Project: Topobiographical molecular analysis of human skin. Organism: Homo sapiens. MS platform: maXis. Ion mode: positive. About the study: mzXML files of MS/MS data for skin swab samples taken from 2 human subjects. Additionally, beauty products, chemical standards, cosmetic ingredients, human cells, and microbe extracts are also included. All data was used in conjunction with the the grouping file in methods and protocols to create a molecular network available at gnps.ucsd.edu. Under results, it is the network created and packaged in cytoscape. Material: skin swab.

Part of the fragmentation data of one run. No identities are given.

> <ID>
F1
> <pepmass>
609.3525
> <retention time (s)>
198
(109.067,11%)
(129.055,12%)
(133.086,18%)
(139.037,11%)
(155.070,18%)
(219.118,13%)
(243.124,14%)
(265.166,17%)
(285.146,12%)
(290.166,13%)
(296.194,19%)
(361.077,12%)
(409.261,13%)
(411.335,14%)
(419.061,12%)
(437.235,21%)
(438.262,11%)
(481.255,12%)
(482.264,12%)
(525.291,11%)
(536.823,13%)
(586.312,14%)
(588.862,12%)
(589.346,36%)
(590.334,11%)
(597.855,58%)
(598.360,18%)
(598.862,20%)
(600.337,67%)
(600.702,14%)
(600.831,38%)
(601.339,14%)
(606.371,62%)
(606.869,16%)
(607.371,23%)
(609.351,100%)

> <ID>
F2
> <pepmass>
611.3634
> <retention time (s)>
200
(99.046,18%)
(115.039,19%)
(133.087,37%)
(137.057,18%)
(239.146,20%)
(261.134,19%)
(284.165,23%)
(324.734,17%)
(327.193,19%)
(349.186,17%)
(353.236,17%)
(385.130,18%)
(414.203,17%)
(415.066,17%)
(430.101,18%)
(470.280,18%)
(492.288,18%)
(506.930,17%)
(520.661,18%)
(525.296,19%)
(545.298,17%)
(564.707,23%)
(589.383,19%)
(589.842,17%)
(590.750,21%)
(590.866,22%)
(599.363,17%)
(600.328,49%)
(600.405,17%)
(600.830,32%)
(601.131,23%)
(601.333,23%)
(602.839,19%)
(608.843,57%)
(609.342,100%)
(609.854,52%)

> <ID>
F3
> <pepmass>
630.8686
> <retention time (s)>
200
(87.048,14%)
(133.087,20%)
(155.061,13%)
(181.058,13%)
(199.096,13%)
(217.105,14%)
(239.141,13%)
(243.123,24%)
(282.058,15%)
(305.154,18%)
(311.292,26%)
(323.149,13%)
(393.204,25%)
(395.143,15%)
(437.245,13%)
(454.255,12%)
(580.856,16%)
(591.288,14%)
(594.680,15%)
(611.355,13%)
(611.853,22%)
(615.415,13%)
(619.867,30%)
(620.374,44%)
(620.883,27%)
(621.888,19%)
(622.346,31%)
(622.851,32%)
(623.353,24%)
(627.354,12%)
(628.382,78%)
(628.749,13%)
(628.878,100%)

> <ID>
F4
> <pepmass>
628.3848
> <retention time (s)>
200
(113.056,25%)
(131.071,20%)
(133.085,45%)
(184.109,29%)
(198.122,20%)
(199.097,25%)
(261.130,39%)
(281.177,22%)
(287.146,21%)
(305.158,48%)
(313.159,23%)
(327.207,38%)
(331.172,25%)
(350.212,24%)
(393.210,28%)
(437.233,25%)
(445.069,23%)
(481.272,26%)
(483.509,21%)
(521.251,21%)
(556.301,21%)
(580.267,21%)
(589.537,21%)
(611.857,21%)
(615.356,21%)
(618.768,23%)
(619.867,87%)
(620.359,50%)
(620.887,63%)
(622.350,62%)
(622.414,26%)
(622.839,32%)
(623.352,27%)
(625.562,21%)
(625.816,26%)
(628.378,100%)

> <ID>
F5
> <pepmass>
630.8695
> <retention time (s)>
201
(107.068,12%)
(111.043,11%)
(133.086,13%)
(147.049,21%)
(173.079,10%)
(195.121,11%)
(201.034,13%)
(228.144,10%)
(239.154,10%)
(287.151,21%)
(303.139,10%)
(311.294,13%)
(313.180,11%)
(337.092,13%)
(349.179,26%)
(365.135,15%)
(371.224,15%)
(393.213,16%)
(473.242,11%)
(481.257,31%)
(525.278,16%)
(589.342,18%)
(607.093,12%)
(611.344,15%)
(611.844,10%)
(619.871,15%)
(619.877,35%)
(620.368,20%)
(620.872,16%)
(621.382,17%)
(622.346,30%)
(622.845,49%)
(623.345,20%)
(628.384,64%)
(628.881,100%)
(629.139,12%)

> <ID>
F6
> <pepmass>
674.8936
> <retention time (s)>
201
(133.087,22%)
(137.058,10%)
(151.039,17%)
(151.093,8%)
(155.083,9%)
(173.097,9%)
(181.054,13%)
(217.106,11%)
(230.109,9%)
(240.126,10%)
(262.134,8%)
(287.146,15%)
(304.095,9%)
(305.155,12%)
(306.165,11%)
(313.087,26%)
(337.099,16%)
(343.104,27%)
(349.204,12%)
(350.174,11%)
(365.133,10%)
(366.104,9%)
(375.199,12%)
(426.246,9%)
(437.234,27%)
(468.738,10%)
(497.289,12%)
(636.795,8%)
(641.850,10%)
(663.891,23%)
(664.403,19%)
(666.369,23%)
(672.327,8%)
(672.405,36%)
(672.910,44%)
(674.887,100%)

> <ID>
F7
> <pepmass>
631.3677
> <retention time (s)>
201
(133.086,25%)
(135.078,24%)
(151.098,22%)
(177.111,37%)
(201.112,30%)
(221.118,20%)
(293.095,21%)
(304.134,21%)
(317.176,24%)
(323.191,22%)
(356.085,22%)
(365.141,22%)
(367.223,25%)
(393.203,55%)
(419.236,25%)
(423.881,26%)
(437.234,28%)
(438.241,30%)
(439.266,22%)
(470.284,25%)
(599.192,21%)
(611.367,24%)
(611.854,21%)
(614.325,21%)
(619.881,35%)
(620.368,51%)
(622.342,31%)
(622.843,74%)
(623.349,36%)
(623.847,36%)
(624.349,24%)
(628.378,83%)
(628.514,23%)
(628.887,37%)
(629.390,33%)
(631.363,100%)

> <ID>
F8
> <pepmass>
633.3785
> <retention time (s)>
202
(85.970,20%)
(95.050,20%)
(111.045,21%)
(133.085,42%)
(177.113,22%)
(191.083,24%)
(201.109,20%)
(223.094,25%)
(239.143,21%)
(263.138,24%)
(287.162,25%)
(318.193,21%)
(327.192,20%)
(338.703,21%)
(349.178,28%)
(365.142,31%)
(380.147,23%)
(382.230,25%)
(419.226,37%)
(435.117,21%)
(470.771,23%)
(481.277,24%)
(536.328,28%)
(542.215,21%)
(589.856,22%)
(600.502,23%)
(609.328,23%)
(614.079,21%)
(622.339,22%)
(622.851,21%)
(624.369,21%)
(625.865,21%)
(630.318,27%)
(630.857,100%)
(631.370,93%)
(631.875,39%)

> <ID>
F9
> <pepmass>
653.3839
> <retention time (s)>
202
(111.046,23%)
(133.085,44%)
(153.057,13%)
(155.071,13%)
(227.037,14%)
(239.153,16%)
(243.126,20%)
(261.124,16%)
(279.177,15%)
(305.153,15%)
(337.098,22%)
(349.179,21%)
(350.193,14%)
(371.225,14%)
(380.151,15%)
(390.737,15%)
(393.210,30%)
(437.235,30%)
(481.257,25%)
(525.287,16%)
(526.276,15%)
(569.314,17%)
(609.293,15%)
(641.879,19%)
(642.385,28%)
(643.387,16%)
(644.360,68%)
(644.845,20%)
(645.360,22%)
(645.861,19%)
(650.180,17%)
(650.392,100%)
(650.887,51%)
(651.233,14%)
(651.297,20%)
(651.400,49%)

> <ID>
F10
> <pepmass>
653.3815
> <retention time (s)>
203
(133.085,27%)
(157.085,7%)
(197.118,6%)
(199.091,11%)
(243.128,8%)
(261.129,9%)
(283.168,12%)
(305.154,8%)
(306.677,7%)
(331.155,7%)
(337.106,11%)
(338.103,8%)
(339.120,7%)
(340.175,7%)
(351.176,7%)
(363.177,14%)
(393.215,10%)
(404.737,7%)
(437.235,10%)
(481.266,8%)
(482.284,12%)
(505.262,7%)
(523.266,7%)
(525.280,10%)
(549.291,8%)
(633.373,7%)
(641.877,36%)
(642.381,17%)
(642.878,10%)
(644.358,45%)
(644.862,18%)
(649.343,7%)
(650.396,51%)
(650.897,40%)
(651.396,31%)
(653.373,100%)

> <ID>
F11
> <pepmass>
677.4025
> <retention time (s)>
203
(129.053,11%)
(133.087,12%)
(137.063,10%)
(139.076,10%)
(193.119,11%)
(229.136,10%)
(243.123,11%)
(245.171,10%)
(261.131,13%)
(269.134,11%)
(283.097,10%)
(309.283,12%)
(337.103,18%)
(344.103,17%)
(350.172,13%)
(365.137,22%)
(366.176,13%)
(411.101,10%)
(436.445,11%)
(437.235,17%)
(448.249,11%)
(476.210,10%)
(482.277,16%)
(492.230,11%)
(591.289,10%)
(657.259,11%)
(666.371,16%)
(666.871,18%)
(668.394,11%)
(672.770,11%)
(673.903,13%)
(674.354,17%)
(674.424,10%)
(674.884,100%)
(675.388,59%)
(675.881,37%)

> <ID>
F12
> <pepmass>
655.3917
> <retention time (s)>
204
(110.070,18%)
(133.086,26%)
(137.058,16%)
(155.066,18%)
(157.093,19%)
(177.108,15%)
(199.097,21%)
(201.113,18%)
(227.142,16%)
(233.074,15%)
(241.048,15%)
(265.140,16%)
(289.167,16%)
(313.088,18%)
(313.163,36%)
(351.198,19%)
(376.208,20%)
(409.479,16%)
(415.122,19%)
(525.283,18%)
(536.835,16%)
(547.343,16%)
(547.776,16%)
(558.836,17%)
(592.336,16%)
(593.812,21%)
(621.704,16%)
(641.208,21%)
(641.389,16%)
(644.360,60%)
(644.855,41%)
(646.359,16%)
(652.343,19%)
(652.870,100%)
(653.375,62%)
(653.875,24%)
